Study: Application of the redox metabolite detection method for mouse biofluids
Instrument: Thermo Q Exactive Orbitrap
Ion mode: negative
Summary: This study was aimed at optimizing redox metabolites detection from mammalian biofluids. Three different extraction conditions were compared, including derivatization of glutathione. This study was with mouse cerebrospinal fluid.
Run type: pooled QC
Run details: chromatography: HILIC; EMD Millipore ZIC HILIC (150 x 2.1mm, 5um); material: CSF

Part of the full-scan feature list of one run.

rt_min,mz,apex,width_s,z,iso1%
16.67,96.978,5.7e4,15,-,-
16.67,94.986,3.3e4,5,-,-
16.69,95.981,9.3e4,118,-,-
16.69,220.149,2.6e4,6,-,-
16.72,115.077,3.0e5,30,-,-
16.72,87.045,1.3e5,50,-,-
16.72,71.014,3.1e4,214,-,-
16.72,117.056,2.4e4,35,-,-
16.74,89.025,2.4e5,9,-,-
16.74,93.035,1.0e5,116,-,-
16.77,392.864,2.7e4,8,-,-
16.79,279.233,3.0e4,14,-,-
16.79,128.036,1.7e5,51,-,-
16.79,105.020,1.1e5,134,-,-
16.82,151.041,1.0e5,154,-,-
16.82,269.249,3.9e4,37,-,-
16.82,199.099,2.5e4,72,-,-
16.84,297.049,1.2e5,228,-,-
16.89,121.030,2.6e5,26,-,-
16.89,171.104,9.6e4,189,-,-
16.89,127.040,2.8e4,9,-,-
16.89,241.145,2.8e4,11,-,-
16.89,232.937,2.4e4,6,-,-
16.89,394.851,2.2e4,14,-,-
16.97,220.180,2.1e5,189,-,-
16.97,153.093,2.7e4,33,-,-
17.02,115.041,1.1e5,136,-,-
17.02,74.994,5.7e4,125,-,-
17.02,131.072,2.3e4,38,-,-
17.06,306.986,4.9e4,6,-,-
17.06,426.938,3.3e4,3,-,-
17.06,275.013,2.9e4,3,-,-
17.06,257.982,2.3e4,6,-,-
17.07,154.948,1.4e5,161,-,-
17.09,174.955,3.7e4,72,-,-
17.09,340.204,2.7e4,15,-,-
17.12,89.025,2.4e5,41,-,-
17.12,101.061,1.5e5,35,-,-
17.12,233.156,9.2e4,228,-,-
17.12,312.915,2.3e4,11,-,-
17.14,129.093,1.3e5,51,-,-
17.14,93.019,2.8e4,11,-,-
17.17,94.993,2.8e5,33,-,-
17.17,96.978,5.5e4,11,-,-
17.19,237.126,8.6e4,226,-,-
17.19,84.009,8.4e4,66,-,-
17.19,116.929,5.8e4,92,-,-
17.19,294.136,3.9e4,28,-,-
17.19,114.936,3.1e4,14,-,-
17.19,155.072,2.9e4,101,-,-
17.22,166.055,6.4e4,39,-,-
17.24,121.030,2.6e5,17,-,-
17.24,90.972,1.9e5,112,-,-
17.27,194.907,4.7e4,39,-,-
17.30,239.141,3.9e4,32,-,-
17.30,118.009,2.8e4,32,-,-
17.30,93.019,2.5e4,8,-,-
17.32,426.939,3.6e4,5,-,-
17.32,234.946,3.0e4,6,-,-
17.32,362.994,2.4e4,5,-,-
17.35,306.986,6.9e4,5,-,-
17.35,96.978,5.7e4,24,-,-
17.35,149.098,3.4e4,44,-,-
17.37,94.993,2.7e5,11,-,-
17.37,101.061,1.2e5,15,-,-
17.37,88.041,2.5e4,44,-,-
17.42,135.031,2.4e5,24,-,-
17.47,154.960,9.8e4,69,-,-
17.47,213.144,2.4e4,29,-,-
17.50,232.938,2.5e4,31,-,-
17.52,134.986,2.7e4,17,-,-
17.55,94.994,2.5e5,12,-,-
17.55,426.940,1.8e5,3,-,-
17.55,275.015,9.7e4,3,-,-
17.55,362.995,8.7e4,3,-,-
17.55,364.993,6.8e4,3,-,-
17.55,397.966,4.0e4,3,-,-
17.55,259.986,2.9e4,3,-,-
17.55,260.994,2.7e4,5,-,-
17.55,308.983,2.3e4,3,-,-
17.60,156.944,1.6e5,23,-,-
17.60,76.971,1.4e5,69,-,-
17.60,314.888,8.9e4,190,-,-
17.62,168.962,2.3e4,45,-,-
17.65,115.077,3.1e5,36,-,-
17.65,250.949,1.8e5,190,-,-
17.65,235.171,6.8e4,226,-,-
17.65,456.942,4.1e4,5,-,-
17.65,93.019,2.9e4,18,-,-
17.65,184.962,2.8e4,12,-,-
17.65,292.966,2.2e4,3,-,-
17.67,416.949,2.2e5,5,-,-
17.67,276.988,1.6e5,3,-,-
17.67,362.995,1.5e5,3,-,-
17.67,373.993,1.3e5,3,-,-
17.67,321.986,1.3e5,3,1,20
17.67,229.987,1.3e5,3,-,-
17.67,277.997,8.0e4,3,-,-
17.67,398.958,7.4e4,3,-,-
17.67,365.977,6.5e4,3,-,-
